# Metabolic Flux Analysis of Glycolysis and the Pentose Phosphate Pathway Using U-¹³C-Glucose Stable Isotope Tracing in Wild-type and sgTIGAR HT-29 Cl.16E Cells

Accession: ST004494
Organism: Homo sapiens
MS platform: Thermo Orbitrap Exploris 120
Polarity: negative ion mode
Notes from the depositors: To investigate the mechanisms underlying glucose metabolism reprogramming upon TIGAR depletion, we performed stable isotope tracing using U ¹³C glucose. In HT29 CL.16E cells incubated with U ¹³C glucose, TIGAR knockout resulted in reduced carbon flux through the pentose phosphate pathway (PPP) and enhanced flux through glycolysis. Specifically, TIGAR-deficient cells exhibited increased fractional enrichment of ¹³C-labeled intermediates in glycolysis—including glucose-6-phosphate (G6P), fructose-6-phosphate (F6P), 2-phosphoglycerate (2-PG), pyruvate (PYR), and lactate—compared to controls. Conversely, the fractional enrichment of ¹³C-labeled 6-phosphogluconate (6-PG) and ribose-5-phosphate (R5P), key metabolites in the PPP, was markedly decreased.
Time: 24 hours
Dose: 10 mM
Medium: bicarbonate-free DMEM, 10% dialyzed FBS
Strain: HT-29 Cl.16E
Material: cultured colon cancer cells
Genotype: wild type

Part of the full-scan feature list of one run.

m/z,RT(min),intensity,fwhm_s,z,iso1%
593.0807,4.15,2.0e5,1,-,-
385.1310,4.16,1.5e6,1,-,-
358.1120,4.16,1.2e6,1,-,-
89.0244,4.16,1.1e6,4,-,-
446.1466,4.16,1.0e6,1,-,-
167.0656,4.16,9.2e5,1,-,-
255.2330,4.16,8.4e5,21,-,-
442.1332,4.16,7.7e5,1,-,-
364.0920,4.16,7.0e5,1,-,-
224.0210,4.16,3.5e5,1,-,-
374.0941,4.16,3.5e5,1,-,-
372.1189,4.16,3.3e5,1,-,-
181.9661,4.16,3.1e5,1,-,-
272.0033,4.16,2.8e5,1,-,-
347.0751,4.16,2.8e5,1,-,-
281.0216,4.16,1.9e6,1,-,-
206.0104,4.16,1.3e6,1,-,-
283.1137,4.16,8.2e5,1,-,-
239.0774,4.16,7.4e5,1,-,-
453.2049,4.16,7.1e5,1,-,-
161.0456,4.16,5.8e5,1,-,-
149.0456,4.16,5.7e5,1,-,-
89.0429,4.16,3.4e5,1,-,-
244.1020,4.16,1.9e6,1,-,-
229.0806,4.16,1.3e6,1,-,-
314.0939,4.16,9.7e5,1,-,-
119.0170,4.16,3.5e5,2,-,-
616.0259,4.17,2.0e6,1,-,-
370.0166,4.17,1.8e6,1,-,-
704.0837,4.17,1.7e6,1,-,-
534.0226,4.17,1.5e6,1,-,-
458.0743,4.17,1.4e6,1,-,-
376.0715,4.17,1.1e6,1,-,-
170.0435,4.17,1.0e6,1,-,-
288.0135,4.17,9.8e5,1,-,-
564.1372,4.17,5.5e5,1,-,-
622.0806,4.17,1.8e6,1,-,-
786.0869,4.17,1.4e6,2,-,-
215.0649,4.17,1.3e6,2,-,-
780.0323,4.17,1.2e6,1,-,-
176.0096,4.17,1.1e6,2,-,-
485.0032,4.17,7.5e5,3,-,-
178.0067,4.17,4.7e5,2,-,-
833.1126,4.18,1.9e6,2,-,-
528.9845,4.18,1.1e6,6,-,-
858.0836,4.18,1.2e6,2,-,-
76.8974,4.18,1.1e6,2,-,-
260.0882,4.18,7.7e5,1,-,-
774.9937,4.18,5.2e5,2,-,-
341.0942,4.19,1.5e6,2,-,-
990.5655,4.19,1.4e6,4,-,-
282.9757,4.19,1.4e6,2,-,-
1031.5669,4.19,1.3e6,3,2,72
915.1158,4.19,1.0e6,2,-,-
879.5457,4.19,9.8e5,7,-,-
446.9817,4.19,9.8e5,4,-,-
223.0129,4.19,9.6e5,2,-,-
506.1037,4.19,6.0e5,2,-,-
209.0044,4.19,4.8e5,2,-,-
854.9996,4.19,9.7e5,5,-,-
200.9726,4.19,8.1e5,1,-,-
86.0089,4.19,8.0e5,2,-,-
283.0285,4.19,4.7e5,3,-,-
857.0816,4.20,1.8e6,3,-,-
305.0138,4.20,1.6e6,3,-,-
551.0592,4.20,1.5e6,2,-,-
772.9970,4.20,1.3e6,5,-,-
550.0482,4.20,1.1e6,2,-,-
120.0552,4.20,7.8e5,3,-,-
920.5469,4.20,2.0e6,7,-,-
701.0224,4.20,1.3e6,6,-,-
472.0370,4.20,1.3e6,10,-,-
991.0668,4.20,9.8e5,2,-,-
469.0502,4.21,1.5e6,6,-,-
118.9695,4.21,1.5e6,2,-,-
619.0195,4.21,1.4e6,10,-,-
610.9877,4.21,1.3e6,3,-,-
305.0382,4.21,8.6e5,4,-,-
783.0261,4.21,6.9e5,2,-,-
469.0071,4.21,1.7e6,12,-,-
198.9755,4.21,1.3e6,5,-,-
390.0336,4.21,1.1e6,10,-,-
96.7570,4.21,8.2e5,4,-,-
364.9788,4.21,1.3e6,7,-,-
1003.5516,4.21,9.4e5,3,-,-
964.0557,4.21,6.1e5,2,-,-
537.0167,4.22,1.4e6,8,-,-
76.2561,4.22,8.0e5,3,-,-
1015.0321,4.22,6.2e5,2,-,-
117.2579,4.22,6.0e5,2,-,-
373.0105,4.22,1.3e6,7,-,-
124.0016,4.22,1.0e6,9,-,-
882.0526,4.22,7.6e5,8,-,-
200.0571,4.22,7.4e5,1,-,-
137.7590,4.22,7.1e5,8,-,-
70.4491,4.23,2.0e6,5,-,-
291.0074,4.23,1.4e6,7,-,-
455.0135,4.23,1.4e6,8,-,-
79.5607,4.23,1.8e6,5,-,-
106.7838,4.23,1.4e6,9,-,-
216.0181,4.23,1.1e6,2,-,-
740.0025,4.24,9.5e5,2,-,-
202.0743,4.24,9.3e5,11,-,-
657.9997,4.24,9.2e5,14,-,-
492.9903,4.25,1.5e6,5,-,-
973.5293,4.25,1.3e6,7,-,-
88.6722,4.25,1.0e6,9,-,-
850.0225,4.25,8.2e5,3,-,-
575.9970,4.25,6.8e5,2,-,-
82.0035,4.25,5.8e5,2,-,-
178.7609,4.25,4.4e5,3,-,-
986.0115,4.25,1.5e6,6,-,-
921.0484,4.25,1.1e6,6,-,-
1043.5518,4.26,1.6e6,3,-,-
932.0265,4.26,1.9e6,10,2,68
973.0280,4.26,1.8e6,11,-,-
79.5607,4.27,1.6e6,5,-,-
410.9872,4.27,1.6e6,6,-,-
79.6719,4.27,3.9e5,2,-,-
269.7409,4.27,3.5e5,2,-,-
740.0028,4.28,1.6e6,10,1,41
1014.5304,4.28,1.2e6,3,-,-
127.0013,4.28,1.1e6,8,-,-
223.0129,4.28,9.8e5,5,-,-
305.0381,4.28,9.0e5,5,-,-
854.9993,4.29,6.4e5,5,-,-
692.9909,4.29,5.5e5,3,-,-
272.0187,4.30,8.9e5,3,-,-
387.0473,4.30,8.4e5,6,-,-
365.0316,4.30,7.5e5,4,-,-
178.7610,4.30,4.5e5,2,-,-
509.0216,4.30,1.7e6,15,-,-
387.0425,4.31,1.6e6,4,-,-
846.0400,4.31,1.2e6,2,-,-
1015.0325,4.31,8.9e5,5,-,-
928.0426,4.31,8.7e5,3,-,-
895.0184,4.31,8.6e5,9,-,-
650.0128,4.31,5.9e5,11,-,-
528.9843,4.31,5.9e5,3,-,-
99.0063,4.31,5.4e5,9,-,-
575.9968,4.31,5.3e5,1,-,-
1045.0559,4.31,5.2e5,2,-,-
354.0216,4.32,1.9e6,3,-,-
813.0154,4.32,1.5e6,17,-,-
387.0129,4.32,1.5e6,4,-,-
345.0154,4.32,1.4e6,16,-,-
223.0268,4.32,9.1e5,3,-,-
76.2561,4.32,6.0e5,3,-,-
282.9758,4.32,5.1e5,3,-,-
427.0186,4.33,1.5e6,10,-,-
944.0071,4.33,1.3e6,2,-,-
591.0246,4.33,1.0e6,2,-,-
201.0575,4.33,4.8e5,4,-,-
255.2330,4.33,4.1e5,3,-,-
987.0138,4.33,4.0e5,5,-,-
972.7706,4.33,3.8e5,2,-,-
933.0285,4.34,6.0e5,4,-,-
529.0698,4.34,3.7e5,6,-,-
469.0115,4.35,6.6e5,1,-,-
809.0221,4.35,4.4e5,3,-,-
403.0000,4.35,1.2e6,7,-,-
70.4491,4.35,1.1e6,3,-,-
263.0125,4.35,7.3e5,9,-,-
365.0315,4.35,5.6e5,7,-,-
305.0123,4.36,1.3e6,3,-,-
223.0129,4.36,7.0e5,2,-,-
823.0082,4.36,6.6e5,3,-,-
606.9238,4.36,5.0e5,5,-,-
977.0214,4.36,7.1e5,2,-,-
143.0218,4.37,1.9e6,2,-,-
141.0140,4.37,1.5e6,4,-,-
891.0251,4.37,1.1e6,3,-,-
862.0035,4.37,1.1e6,4,-,-
985.5098,4.37,1.0e6,4,-,-
485.0032,4.37,1.4e6,9,-,-
850.5249,4.37,3.4e5,2,-,-
610.9878,4.37,2.7e5,4,-,-
259.0911,4.38,7.4e5,5,-,-
130.0874,4.38,5.6e5,17,-,-
112.0517,4.38,5.1e5,8,-,-
510.0248,4.38,4.6e5,4,-,-
905.0108,4.38,4.4e5,6,-,-
141.0238,4.38,3.6e5,3,-,-
73.0000,4.38,2.0e5,4,-,-
341.1089,4.38,1.6e6,2,-,-
944.5085,4.38,7.0e5,6,-,-
116.0717,4.38,6.2e5,3,-,-
423.1119,4.38,6.0e5,2,-,-
945.0096,4.38,3.3e5,3,-,-
651.0080,4.38,2.3e5,4,-,-
447.0347,4.39,8.7e5,8,-,-
791.9820,4.39,6.9e5,7,-,-
1037.9909,4.39,3.8e5,5,-,-
387.0049,4.39,2.6e5,2,-,-
896.0213,4.39,2.1e5,5,-,-
203.0866,4.39,2.0e6,4,-,-
955.9879,4.39,5.9e5,3,2,70
733.0121,4.39,2.2e5,4,-,-
74.0247,4.40,9.0e5,1,-,-
832.9832,4.40,8.2e5,5,-,-
862.5053,4.40,5.5e5,1,-,-
739.5011,4.40,2.7e5,2,-,-
920.5465,4.40,2.5e5,2,-,-
181.0288,4.40,2.2e5,2,-,-
926.9665,4.40,8.4e5,6,-,-
873.9846,4.40,6.2e5,6,-,-
914.9860,4.40,6.1e5,6,2,75
328.9844,4.40,5.8e5,8,-,-
996.9893,4.40,5.5e5,4,-,-
492.0509,4.40,4.4e5,6,-,-
305.0398,4.40,3.3e5,3,-,-
446.9818,4.40,3.2e5,1,-,-
673.0279,4.40,2.9e5,3,-,-
997.4902,4.40,2.7e5,4,-,-
247.0452,4.40,2.7e5,2,-,-
780.5019,4.41,3.1e5,2,-,-
1000.9822,4.41,3.0e5,6,-,-
783.0254,4.41,2.6e5,3,-,-
800.0155,4.41,2.3e5,4,-,-
1008.9694,4.42,8.1e5,5,-,-
283.0285,4.42,6.0e5,13,-,-
860.9951,4.42,3.2e5,7,-,-
803.9623,4.42,3.1e5,5,-,-
665.0719,4.42,2.3e5,4,-,-
606.9109,4.42,2.0e5,4,-,-
833.4847,4.42,5.2e5,2,-,-
305.0789,4.42,2.2e5,2,-,-
780.0008,4.43,6.2e5,8,-,-
410.0479,4.43,4.2e5,5,-,-
201.0255,4.43,1.6e6,10,-,-
246.0417,4.43,1.2e6,7,-,-
574.0540,4.43,4.2e5,5,-,-
656.0569,4.43,4.1e5,6,-,-
738.0600,4.43,4.1e5,4,-,-
709.9783,4.43,3.6e5,6,-,-
963.9750,4.43,2.9e5,2,-,-
920.0460,4.43,2.3e5,2,-,-
641.0904,4.43,2.0e5,5,-,-
885.9651,4.44,7.4e5,2,-,-
918.9791,4.44,3.8e5,5,-,-
718.0131,4.44,3.7e5,7,-,-
792.4832,4.44,3.7e5,4,-,-
820.0631,4.44,2.9e5,5,-,-
897.9459,4.44,2.1e5,5,-,-
164.0717,4.44,2.0e5,3,-,-
750.9800,4.44,6.1e5,5,-,-
967.9684,4.44,3.6e5,1,2,77
844.9637,4.44,5.4e5,6,-,-
778.9921,4.44,3.1e5,8,-,-
143.9914,4.45,1.4e6,6,-,-
164.0387,4.45,1.2e6,8,-,-
886.4668,4.45,2.0e5,3,-,-
225.9945,4.45,6.8e5,9,-,-
590.9675,4.45,2.9e5,5,-,-
938.9475,4.45,2.6e5,5,-,-
203.0231,4.45,2.5e5,8,-,-
305.0139,4.45,2.5e5,2,-,-
979.9490,4.45,2.3e5,4,-,-
799.9690,4.45,2.0e5,6,-,-
554.0070,4.46,5.6e5,11,1,19
856.9443,4.46,2.1e5,4,-,-
390.0006,4.46,6.2e5,9,-,-
472.0037,4.46,4.9e5,5,-,-
1032.9309,4.46,2.3e5,4,-,-
423.1119,4.46,1.9e5,3,-,-
307.9976,4.47,5.5e5,5,-,-
127.0013,4.47,4.3e5,3,-,-
840.9699,4.47,2.0e5,5,2,67
836.9766,4.47,3.6e5,8,-,-
754.9733,4.47,3.5e5,8,1,25
249.0163,4.47,3.1e5,7,-,-
672.9704,4.48,3.8e5,7,-,-
696.9891,4.48,2.7e5,9,-,-
934.9536,4.48,1.9e5,4,-,-
119.0170,4.49,8.1e5,3,-,-
146.9659,4.49,5.8e5,2,-,-
187.0976,4.49,4.4e5,2,-,-
762.9608,4.49,3.2e5,7,1,32
114.0561,4.49,3.8e5,36,-,-
459.1943,4.49,3.4e5,4,-,-
118.0412,4.49,2.7e5,7,-,-
223.0278,4.49,4.4e5,4,-,-
167.0657,4.49,4.2e5,5,-,-
91.0504,4.50,1.2e6,4,-,-
158.0344,4.50,4.8e5,1,-,-
85.0043,4.50,4.6e5,17,-,-
156.0278,4.51,1.5e6,1,-,-
200.0677,4.51,3.9e5,1,-,-
88.0404,4.51,3.5e5,4,-,-
119.0170,4.51,8.9e5,2,-,-
566.0432,4.51,6.2e5,2,1,16
648.0462,4.51,5.5e5,2,-,-
754.0105,4.51,3.3e5,2,-,-
672.0075,4.51,3.1e5,2,-,-
730.0495,4.51,2.6e5,2,-,-
522.1900,4.51,2.3e5,3,-,-
590.0043,4.51,2.2e5,1,-,-
836.0140,4.51,2.0e5,2,-,-
402.0370,4.52,9.8e5,4,1,12
196.9942,4.52,6.6e5,1,-,-
484.0401,4.52,6.4e5,2,1,17
183.0605,4.52,5.0e5,1,-,-
404.0436,4.52,3.2e5,5,-,-
486.0467,4.52,2.7e5,2,-,-
568.0498,4.52,2.4e5,2,-,-
173.0453,4.52,1.6e6,1,-,-
221.0307,4.52,1.4e6,3,1,8
320.0340,4.52,1.0e6,4,1,13
161.0090,4.52,6.1e5,1,-,-
175.0518,4.52,3.7e5,1,-,-
322.0407,4.52,3.7e5,4,-,-
290.0882,4.52,2.8e5,4,-,-
663.0572,4.52,2.4e5,4,-,-
665.0639,4.52,2.3e5,3,-,-
154.9473,4.53,1.8e6,1,-,-
172.9579,4.53,9.5e5,1,-,-
259.0911,4.53,8.8e5,6,1,11
499.0510,4.53,4.0e5,3,1,16
501.0576,4.53,3.0e5,3,-,-
261.0527,4.53,2.7e5,2,-,-
183.0606,4.53,1.2e6,3,-,-
217.0716,4.53,1.1e6,2,1,6
335.0449,4.53,5.7e5,2,-,-
238.0309,4.53,5.7e5,4,-,-
419.0546,4.53,4.0e5,3,-,-
296.1083,4.53,3.7e5,3,-,-
134.0361,4.53,3.7e5,2,-,-
581.0541,4.53,3.6e5,3,1,14
598.0716,4.53,2.9e5,2,-,-
680.0745,4.53,2.4e5,3,-,-
342.1114,4.53,2.4e5,3,-,-
472.2074,4.53,2.1e5,4,-,-
596.0649,4.53,2.0e5,2,-,-
158.0347,4.53,1.6e6,2,-,-
155.0655,4.53,1.1e6,1,1,8
286.0487,4.53,9.9e5,4,-,-
161.0090,4.53,9.1e5,2,-,-
178.9837,4.53,7.8e5,3,-,-
417.0479,4.53,5.2e5,3,1,13
298.0852,4.53,4.7e5,2,-,-
295.1023,4.53,4.5e5,3,-,-
337.0516,4.53,3.8e5,3,-,-
253.0829,4.53,3.6e5,3,-,-
253.0418,4.53,2.9e5,2,-,-
256.9611,4.53,2.6e5,2,-,-
583.0607,4.53,2.5e5,4,-,-
516.0685,4.53,2.5e5,3,-,-
173.9575,4.53,2.0e5,3,-,-
432.0589,4.53,2.0e5,2,-,-
172.9579,4.54,1.8e6,2,-,-
196.9943,4.54,1.6e6,3,-,-
200.0678,4.54,1.4e6,3,-,-
139.0433,4.54,7.8e5,4,-,-
77.0154,4.54,5.2e5,1,-,-
434.0655,4.54,2.8e5,2,-,-
197.9939,4.54,2.2e5,3,-,-
130.0510,4.54,2.1e5,3,-,-
678.0679,4.54,2.0e5,3,-,-
255.0485,4.54,2.0e5,3,-,-
158.0345,4.54,1.7e6,4,-,-
145.0619,4.54,1.2e6,1,-,-
92.0345,4.54,9.0e5,7,-,-
185.0762,4.54,4.0e5,4,-,-
72.0091,4.54,3.9e5,3,-,-
155.0462,4.54,3.0e5,3,-,-
179.0561,4.54,2.8e5,7,-,-
124.0074,4.54,2.6e5,4,-,-
240.0376,4.54,2.5e5,5,-,-
135.0299,4.54,2.2e5,3,-,-
248.0532,4.55,1.2e6,2,1,7
250.0600,4.55,6.5e5,2,-,-
416.1450,4.55,5.5e5,3,-,-
89.0244,4.55,5.5e5,6,-,-
232.9247,4.55,3.5e5,2,-,-
165.0404,4.55,3.3e5,3,-,-
353.1491,4.55,3.0e5,3,-,-
105.0378,4.55,2.6e5,4,-,-
298.1296,4.55,2.4e5,7,-,-
404.1045,4.55,2.3e5,4,-,-
253.0676,4.55,2.3e5,2,-,-
514.0618,4.55,2.1e5,2,-,-
253.1445,4.55,2.1e5,8,-,-
137.0357,4.55,7.7e5,4,-,-
77.0155,4.55,4.7e5,2,-,-
136.0517,4.55,4.4e5,4,-,-
110.0724,4.55,2.9e5,3,-,-
75.0088,4.55,2.5e5,4,-,-
150.0786,4.56,5.9e5,1,-,-
93.0458,4.56,4.8e5,5,-,-
185.0544,4.56,4.5e5,2,-,-
242.0758,4.56,4.3e5,2,1,13
83.0251,4.56,4.1e5,5,-,-
261.0663,4.56,3.3e5,3,-,-
278.1180,4.56,2.8e5,2,-,-
187.0610,4.56,2.2e5,2,-,-
155.0656,4.56,1.2e6,2,1,4
216.0181,4.56,6.1e5,2,-,-
126.9050,4.56,2.1e5,4,-,-
244.0826,4.56,2.0e5,2,-,-
154.9474,4.57,1.2e6,2,-,-
